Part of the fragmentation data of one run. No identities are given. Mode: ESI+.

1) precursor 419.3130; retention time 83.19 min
113.1454, 139
127.1651, 950
141.1454, 259
149.0219, 321
167.1121, 51
247.0891, 53
261.1054, 277
275.2470, 999
279.2739, 176
285.1891, 44
289.2416, 369
293.1980, 379
320.3321, 48
361.1755, 80
384.2855, 124
397.2620, 44
401.4018, 162
402.1536, 107

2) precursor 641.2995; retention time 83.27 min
179.1914, 25
252.2234, 16
267.2225, 710
283.2375, 21
284.2314, 47
329.4106, 18
340.0155, 267
341.3501, 22
451.3430, 22
453.4476, 16
459.2747, 30
524.7106, 73
539.6723, 21
580.5820, 21
584.4963, 26
622.1680, 34
623.4609, 350
624.3348, 999

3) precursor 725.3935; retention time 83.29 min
333.3499, 267
340.0281, 149
350.8336, 165
361.2859, 136
362.4033, 124
364.3266, 369
365.2964, 443
454.7758, 106
608.8237, 999
627.6654, 305
665.7976, 120
666.7388, 686
667.7554, 106
681.6275, 97
706.9328, 244
707.8597, 750
708.6400, 571
717.1383, 169

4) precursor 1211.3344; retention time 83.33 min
422.3045, 45
559.5973, 99
704.4804, 273
728.0719, 443
746.7979, 189
897.4785, 175
1017.8856, 179
1059.4989, 196
1078.7203, 132
1080.9763, 216
1151.3861, 55
1169.6471, 247
1172.6132, 195
1176.3210, 731
1193.3341, 999
1193.9957, 484
1194.7115, 103

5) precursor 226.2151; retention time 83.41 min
58.0019, 211
71.0550, 37
72.9434, 53
110.9744, 37
130.9918, 37
136.1199, 94
140.1729, 150
155.1927, 128
166.1911, 999
167.1380, 639
171.1805, 138
181.0778, 289
184.1668, 366
185.1349, 283
186.0761, 186
191.1209, 84
192.2081, 98
209.1992, 975

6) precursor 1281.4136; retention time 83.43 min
421.2725, 386
783.4259, 414
985.6080, 999
989.7948, 216
1027.0217, 294
1027.8181, 211
1030.0153, 668
1079.0132, 217
1114.7554, 326
1176.3910, 262
1202.3679, 363
1207.6448, 609
1223.3427, 557
1234.2247, 567
1245.4406, 516
1261.3743, 439
1263.3954, 298
1264.3788, 852

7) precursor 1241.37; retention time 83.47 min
450.4104, 372
614.5800, 72
619.0948, 122
674.8446, 108
712.7083, 221
882.9850, 144
945.3691, 95
977.1340, 428
984.9594, 159
1040.8837, 148
1053.0333, 368
1106.5780, 331
1109.0872, 232
1154.9331, 104
1197.3508, 143
1208.4512, 164
1223.3024, 999
1224.4211, 821

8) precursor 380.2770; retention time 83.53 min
111.0883, 83
193.2034, 75
245.0007, 112
247.2683, 74
266.2773, 74
279.2238, 73
305.3807, 107
306.7759, 77
320.3452, 69
321.2368, 272
322.0769, 195
324.3432, 95
345.3095, 85
348.2700, 200
351.2875, 86
362.2699, 999
363.3318, 653
364.1848, 81

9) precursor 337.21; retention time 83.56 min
149.1684, 58
179.1357, 104
180.9476, 117
208.9925, 69
211.1820, 81
219.1284, 68
237.1616, 62
240.0188, 113
248.2361, 62
255.1776, 62
263.0872, 77
277.0352, 59
278.9819, 267
289.2950, 69
291.1283, 121
295.1679, 214
301.2576, 158
319.3568, 999

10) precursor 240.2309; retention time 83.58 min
100.1174, 721
123.1115, 89
128.1157, 100
140.1547, 153
151.1336, 128
164.0854, 210
165.0601, 122
166.1873, 113
168.2170, 187
180.1607, 747
181.0997, 767
182.0032, 999
194.2053, 244
198.1013, 201
206.2433, 152
207.1674, 82
222.1376, 641
223.1304, 598

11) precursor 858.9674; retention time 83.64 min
184.0727, 7
858.9678, 999

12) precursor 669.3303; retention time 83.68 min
193.2128, 17
277.2484, 80
295.2493, 691
311.2835, 65
312.2871, 26
340.0660, 254
436.1087, 20
535.8506, 23
550.9771, 34
552.6849, 215
606.8898, 30
607.6900, 17
608.8002, 43
609.5773, 18
611.6836, 21
643.2838, 18
650.6411, 65
652.1591, 999

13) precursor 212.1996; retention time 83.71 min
57.9804, 340
72.9799, 54
101.0081, 44
118.0994, 77
131.0147, 44
138.1139, 296
140.1059, 154
148.1758, 76
150.1762, 150
154.1248, 339
169.1036, 512
170.9695, 123
178.1403, 179
179.0131, 287
184.1034, 74
194.2197, 999
195.2477, 266

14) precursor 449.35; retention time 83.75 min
99.1090, 355
141.0942, 932
142.1087, 760
149.0283, 55
150.1702, 56
289.1997, 292
290.1211, 866
291.1355, 999
307.3244, 57
308.2498, 424
309.2675, 394
370.8699, 40
389.3500, 67
393.0859, 103
407.1118, 37
413.4909, 49
431.3677, 165
432.4087, 38

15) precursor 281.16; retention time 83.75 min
105.8935, 113
115.8586, 114
149.0227, 760
150.0261, 999
151.0272, 639
207.9594, 101
264.1891, 101
281.1576, 230

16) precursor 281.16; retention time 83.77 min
115.1267, 13
149.1258, 67
150.0848, 63
151.0274, 126
182.1417, 13
193.2098, 10
205.0279, 187
206.0854, 360
207.0988, 999
221.1066, 15
222.0765, 13
223.2190, 20
235.2525, 16
239.2637, 14

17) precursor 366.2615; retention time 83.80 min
107.1101, 111
149.1875, 101
171.0503, 132
191.0129, 226
193.2031, 132
305.0950, 242
306.2692, 408
308.0739, 260
309.1639, 754
310.2650, 111
320.7149, 197
321.3726, 185
323.1695, 114
334.0959, 232
340.2034, 255
348.3894, 999
349.3696, 904
349.9730, 97

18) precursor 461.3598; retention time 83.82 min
85.1108, 350
99.1289, 386
140.0732, 10
141.1422, 696
149.0185, 100
155.1824, 603
167.1016, 39
287.9314, 44
289.2073, 999
303.1538, 832
307.2353, 402
308.1307, 10
321.1905, 290
401.3763, 29
403.1293, 42
426.4410, 13
443.3888, 33
444.2693, 30

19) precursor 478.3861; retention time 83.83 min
102.1270, 100
167.9927, 224
234.2682, 30
304.9026, 218
322.9135, 205
360.8365, 362
419.8498, 999
448.8675, 33

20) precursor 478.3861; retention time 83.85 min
167.9704, 331
250.2221, 287
309.2497, 205
366.2441, 221
379.2291, 256
392.6816, 159
393.3051, 193
394.4331, 182
400.2590, 171
418.2265, 534
419.3485, 627
420.4128, 591
421.3239, 240
433.3007, 427
443.3442, 336
460.3166, 999
461.3651, 747
462.4550, 239

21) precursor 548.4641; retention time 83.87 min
264.3169, 128
277.1921, 164
282.3100, 180
313.3279, 390
348.2886, 125
361.3325, 113
407.1067, 117
409.0898, 185
436.3344, 207
437.1693, 104
473.7061, 95
489.1527, 108
512.8702, 93
530.5126, 922
531.4732, 999
532.3154, 160
540.2881, 339
541.0177, 137

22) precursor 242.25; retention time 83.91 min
71.0000, 55
101.1236, 330
143.1649, 496
154.1944, 95
156.1845, 125
169.2175, 74
172.1636, 29
173.1611, 30
180.1944, 61
181.9676, 999
183.0353, 406
185.1967, 41
200.2174, 116
201.0717, 44
206.2371, 26
214.0847, 61
224.1429, 292
225.1486, 303

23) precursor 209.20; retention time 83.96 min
139.1780, 77
148.9600, 999
153.0974, 14
166.9945, 557
167.9874, 33
191.0026, 887
206.1501, 12

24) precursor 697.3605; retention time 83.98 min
235.2664, 36
305.3180, 127
310.7242, 33
312.3905, 36
323.3303, 988
339.9919, 336
552.8934, 80
560.8503, 64
562.2417, 42
580.8293, 154
599.5757, 34
637.5735, 59
639.5410, 60
671.6019, 45
677.9269, 45
679.1297, 120
680.3127, 999
688.0531, 37

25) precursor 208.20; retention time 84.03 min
100.1112, 999
182.1898, 538

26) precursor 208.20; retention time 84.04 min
126.0690, 57
149.1375, 951
153.1621, 86
165.9923, 283
167.1550, 999
189.1153, 53
191.0865, 218
192.1795, 148

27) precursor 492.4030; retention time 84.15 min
113.0458, 102
168.0291, 142
184.1449, 118
236.2947, 127
270.1783, 141
357.2285, 336
418.4969, 138
432.4929, 382
433.3855, 205
434.3810, 276
436.3213, 98
446.4360, 103
447.3437, 999
456.3724, 140
474.3018, 579
475.2605, 612
476.3512, 218
483.9550, 167

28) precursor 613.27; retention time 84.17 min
195.1408, 56
222.0786, 47
239.1711, 398
283.2348, 42
289.0362, 30
310.1219, 48
339.9876, 211
355.1008, 34
356.1398, 40
357.1512, 64
358.1316, 52
483.4185, 45
530.9266, 34
557.3185, 35
577.2166, 33
583.8519, 58
594.8490, 160
596.1108, 999

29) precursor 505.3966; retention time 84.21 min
223.1212, 141
225.1577, 126
379.2256, 122
393.3453, 290
420.1972, 211
445.3677, 303
446.2166, 210
447.3047, 292
449.3239, 113
469.7885, 114
470.5284, 109
471.3391, 121
478.5724, 262
487.5522, 999
488.2914, 560
489.1074, 164
491.0549, 114
496.9935, 289

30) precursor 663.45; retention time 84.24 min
439.2007, 51
495.2631, 771
551.3255, 999
607.3878, 481
663.4499, 96

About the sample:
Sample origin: Homo sapiens
MS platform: LTQ Orbitrap Velos
Preparation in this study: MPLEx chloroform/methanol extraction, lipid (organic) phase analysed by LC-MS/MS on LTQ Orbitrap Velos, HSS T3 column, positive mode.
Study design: Primary human microvascular endothelial cells were infected with icMERS-CoV or mock-treated, and lipids were profiled over a 0 to 48 h time course. The design compares infected cells with time-matched mock controls to capture the host lipidome response.
Time: 0 h
Treatment: mock infection
Material: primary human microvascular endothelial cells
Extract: MPLEx chloroform phase (lipids)
Method: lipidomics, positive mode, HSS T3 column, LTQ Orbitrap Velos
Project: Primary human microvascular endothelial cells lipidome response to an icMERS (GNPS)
